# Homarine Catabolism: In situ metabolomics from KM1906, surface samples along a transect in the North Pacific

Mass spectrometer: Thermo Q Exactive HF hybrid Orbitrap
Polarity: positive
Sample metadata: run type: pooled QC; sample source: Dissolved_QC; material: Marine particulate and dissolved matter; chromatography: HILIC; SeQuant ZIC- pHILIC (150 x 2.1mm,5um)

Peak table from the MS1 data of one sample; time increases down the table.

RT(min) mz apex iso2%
19.83 125.038 2.0e4 -
19.83 316.189 1.9e4 -
19.85 556.842 1.8e4 -
19.86 239.128 2.4e4 -
19.88 77.039 3.7e4 -
19.88 147.081 2.3e4 -
19.89 60.058 6.8e4 -
19.89 138.066 2.3e4 -
19.89 271.943 2.2e4 -
19.89 180.045 1.8e4 -
19.93 183.138 2.1e4 -
19.94 234.134 2.0e4 -
19.97 456.883 2.9e4 -
19.99 381.881 3.2e4 -
19.99 121.101 2.2e4 -
19.99 416.862 1.9e4 -
20.00 323.910 2.3e4 -
20.00 245.194 2.0e4 -
20.02 522.873 2.3e4 -
20.02 178.058 2.0e4 -
20.02 224.100 2.0e4 -
20.04 77.039 3.8e4 -
20.04 137.096 2.0e4 -
20.07 145.109 1.8e4 -
20.08 227.183 2.3e4 -
20.08 102.067 2.0e4 -
20.10 322.910 9.7e4 -
20.10 132.066 2.0e4 -
20.11 273.254 1.9e4 -
20.16 421.873 1.8e4 -
20.18 149.014 1.9e4 -
20.19 164.930 2.2e4 -
20.19 90.056 1.9e4 -
20.21 111.117 2.2e4 -
20.22 129.091 2.0e4 -
20.24 122.007 2.1e4 -
20.25 280.900 2.2e4 -
20.25 89.080 1.9e4 -
20.27 186.185 2.0e4 -
20.27 208.128 1.9e4 -
20.27 290.906 1.8e4 -
20.29 228.105 2.1e4 -
20.29 122.060 1.9e4 -
20.30 95.061 9.0e4 -
20.30 85.052 6.4e4 -
20.30 96.056 5.1e4 -
20.30 105.045 3.8e4 -
20.30 404.859 2.8e4 -
20.30 373.947 2.7e4 -
20.30 86.097 2.1e4 -
20.30 108.045 2.1e4 -
20.30 124.097 2.1e4 -
20.30 107.061 1.9e4 -
20.32 170.118 2.4e4 -
20.32 113.046 2.1e4 -
20.32 660.816 2.0e4 -
20.32 277.098 1.9e4 -
20.33 398.913 4.3e4 -
20.33 113.035 2.3e4 -
20.33 205.086 2.1e4 -
20.33 111.044 1.8e4 -
20.35 60.058 5.3e4 -
20.35 105.070 2.3e4 -
20.35 195.088 2.3e4 -
20.35 113.060 2.0e4 -
20.35 224.100 1.9e4 -
20.35 243.207 1.9e4 -
20.36 109.065 2.1e4 -
20.36 127.087 1.9e4 -
20.36 620.782 1.9e4 -
20.39 260.151 3.6e4 -
20.39 496.871 1.9e4 -
20.41 234.134 2.2e4 -
20.41 143.154 2.0e4 -
20.41 477.869 1.9e4 -
20.42 227.201 2.4e4 -
20.42 184.002 2.0e4 -
20.42 125.091 2.0e4 -
20.42 101.080 1.8e4 -
20.44 416.862 1.9e4 -
20.44 175.054 1.9e4 -
20.44 180.045 1.9e4 -
20.44 174.001 1.8e4 -
20.46 252.109 2.0e4 -
20.46 190.957 1.9e4 -
20.47 184.181 2.3e4 -
20.47 138.066 2.2e4 -
20.47 172.097 2.0e4 -
20.49 300.885 7.3e4 -
20.49 556.843 2.1e4 -
20.50 123.965 5.5e4 -
20.50 240.919 5.0e4 -
20.50 124.040 2.3e4 -
20.50 324.077 1.9e4 -
20.52 102.067 2.1e4 -
20.52 195.138 2.0e4 -
20.52 493.328 1.8e4 -
20.53 424.264 1.9e4 -
20.55 382.877 9.6e4 -
20.55 397.916 6.3e4 -
20.55 297.049 1.9e4 -
20.56 352.909 5.8e4 -
20.56 340.268 2.4e4 -
20.58 482.837 3.4e4 -
20.58 479.865 2.7e4 -
20.58 213.185 2.6e4 -
20.58 283.263 2.0e4 -
20.60 402.885 4.9e4 -
20.60 60.058 4.6e4 -
20.60 178.123 2.0e4 -
20.60 547.916 1.8e4 -
20.60 118.050 1.8e4 -
20.61 552.872 3.8e4 -
20.61 317.943 3.3e4 -
20.61 279.903 2.6e4 -
20.61 600.850 2.6e4 -
20.61 227.183 2.1e4 -
20.61 214.180 2.0e4 -
20.61 290.906 1.8e4 -
20.61 186.149 1.8e4 -
20.63 478.865 7.1e4 -
20.63 475.894 3.9e4 -
20.63 109.065 2.2e4 -
20.63 316.189 2.1e4 -
20.64 158.165 1.8e4 -
20.64 314.147 1.8e4 -
20.66 399.891 7.7e4 -
20.66 112.980 4.2e4 -
20.66 122.007 2.5e4 -
20.67 178.058 2.0e4 -
20.69 620.781 1.9e4 -
20.74 181.013 8.6e4 -
20.74 89.080 1.9e4 -
20.75 213.073 1.9e4 -
20.77 141.051 4.4e4 -
20.77 117.066 1.8e4 -
20.78 128.071 1.8e4 -
20.80 193.159 1.8e4 -
20.83 620.782 2.3e4 -
20.83 180.045 2.1e4 -
20.86 421.873 2.1e4 -
20.89 66.035 2.2e4 -
20.89 256.984 2.1e4 -
20.89 101.080 2.0e4 -
20.91 460.855 2.8e4 -
20.94 299.258 2.8e4 -
20.94 81.071 2.4e4 -
20.96 159.077 2.3e4 -
20.96 230.140 2.1e4 -
20.96 227.212 1.9e4 -
20.97 89.080 2.0e4 -
20.97 154.086 1.9e4 -
20.99 223.977 2.6e4 -
20.99 132.066 2.2e4 -
20.99 240.142 1.9e4 -
21.00 125.038 2.0e4 -
21.02 257.968 2.3e4 -
21.02 462.147 2.0e4 -
21.05 181.939 4.0e4 -
21.06 71.050 1.9e4 -
21.06 145.979 1.9e4 -
21.10 220.925 3.3e4 -
21.11 149.014 1.8e4 -
21.13 164.921 3.3e4 -
21.13 370.982 2.9e4 -
21.13 290.906 1.9e4 -
21.14 422.870 6.1e4 -
21.14 112.087 2.1e4 -
21.14 424.264 2.1e4 -
21.16 378.863 3.3e4 -
21.16 142.098 2.2e4 -
21.16 214.180 2.0e4 -
21.17 112.062 9.6e4 -
21.17 114.055 3.7e4 -
21.17 159.022 2.0e4 -
21.17 113.035 1.9e4 -
21.19 60.058 4.2e4 -
21.19 86.097 1.9e4 -
21.19 116.972 1.9e4 -
21.21 316.285 2.5e4 -
21.21 154.061 1.9e4 -
21.21 316.189 1.8e4 -
21.22 277.098 2.0e4 -
21.24 172.116 1.9e4 -
21.25 197.154 2.1e4 -
21.25 147.081 1.9e4 -
21.25 136.076 1.9e4 -
21.27 127.076 2.6e4 -
21.27 178.123 2.0e4 -
21.27 125.082 1.9e4 -
21.27 154.086 1.8e4 -
21.27 228.105 1.8e4 -
21.28 162.929 3.5e4 -
21.28 438.843 2.6e4 -
21.28 109.065 2.3e4 -
21.30 274.910 2.7e4 -
21.31 297.960 2.5e4 -
21.31 125.091 1.8e4 -
21.33 140.959 5.1e4 -
21.33 165.091 2.1e4 -
